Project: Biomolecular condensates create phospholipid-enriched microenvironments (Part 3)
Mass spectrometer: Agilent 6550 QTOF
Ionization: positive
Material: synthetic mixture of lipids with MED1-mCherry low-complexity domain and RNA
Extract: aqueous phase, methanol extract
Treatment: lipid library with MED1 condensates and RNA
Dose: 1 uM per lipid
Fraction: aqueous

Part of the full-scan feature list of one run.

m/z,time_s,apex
299.163,1579,3.1e4
313.194,1579,2.7e4
205.087,1579,2.4e4
282.280,1579,2.3e4
306.131,1579,2.2e4
171.139,1579,1.7e4
239.199,1579,1.5e4
282.245,1579,1.5e4
228.233,1579,1.2e4
281.249,1579,1.2e4
99.045,1579,1.1e4
233.116,1579,9.0e3
207.102,1579,8.7e3
296.211,1580,3.6e4
137.054,1580,2.9e4
227.154,1580,2.8e4
227.195,1580,2.6e4
341.192,1580,2.3e4
214.084,1580,1.8e4
358.218,1580,1.5e4
239.193,1580,1.5e4
291.223,1580,1.4e4
256.185,1580,1.4e4
190.101,1580,9.4e3
241.172,1580,8.7e3
261.236,1581,1.6e4
228.227,1581,1.2e4
271.199,1581,1.1e4
420.329,1582,2.2e4
220.136,1583,2.6e4
175.106,1583,1.8e4
268.222,1583,1.2e4
163.105,1583,1.2e4
199.090,1583,1.0e4
303.262,1583,9.3e3
449.287,1583,9.1e3
181.080,1583,8.9e3
177.083,1584,3.4e4
179.065,1584,1.7e4
207.132,1584,1.1e4
243.164,1584,9.2e3
275.231,1585,1.3e4
177.050,1585,9.1e3
250.182,1585,8.5e3
204.108,1586,3.5e4
331.095,1586,2.9e4
179.101,1586,1.3e4
267.225,1586,1.1e4
170.083,1586,1.0e4
163.033,1587,3.4e4
187.091,1587,2.2e4
289.243,1587,1.6e4
217.115,1587,1.2e4
141.085,1588,3.8e4
138.086,1588,2.7e4
163.069,1588,2.4e4
213.106,1588,1.7e4
233.184,1588,1.5e4
242.170,1588,1.3e4
109.060,1588,1.2e4
232.149,1588,1.2e4
249.140,1588,1.1e4
102.086,1588,1.1e4
239.227,1588,9.4e3
327.202,1589,3.3e4
291.260,1589,2.6e4
310.119,1589,1.7e4
247.220,1589,1.5e4
167.065,1589,1.0e4
143.074,1589,1.0e4
207.095,1589,1.0e4
97.059,1589,9.1e3
181.051,1590,2.6e4
331.055,1590,2.5e4
333.168,1590,2.4e4
219.104,1590,2.0e4
315.154,1590,1.7e4
171.102,1590,1.7e4
365.168,1590,1.7e4
284.207,1590,1.3e4
339.226,1590,1.2e4
203.141,1591,2.6e4
211.099,1591,1.8e4
195.139,1591,1.8e4
253.178,1591,1.6e4
233.191,1591,1.4e4
282.245,1591,1.4e4
270.144,1591,1.0e4
241.146,1591,9.4e3
190.108,1591,9.2e3
132.060,1592,1.7e4
247.200,1592,1.4e4
211.133,1593,1.2e4
261.186,1593,1.0e4
210.157,1593,9.3e3
328.206,1594,3.2e4
203.134,1594,2.4e4
213.143,1594,2.3e4
127.070,1594,1.7e4
198.151,1594,1.1e4
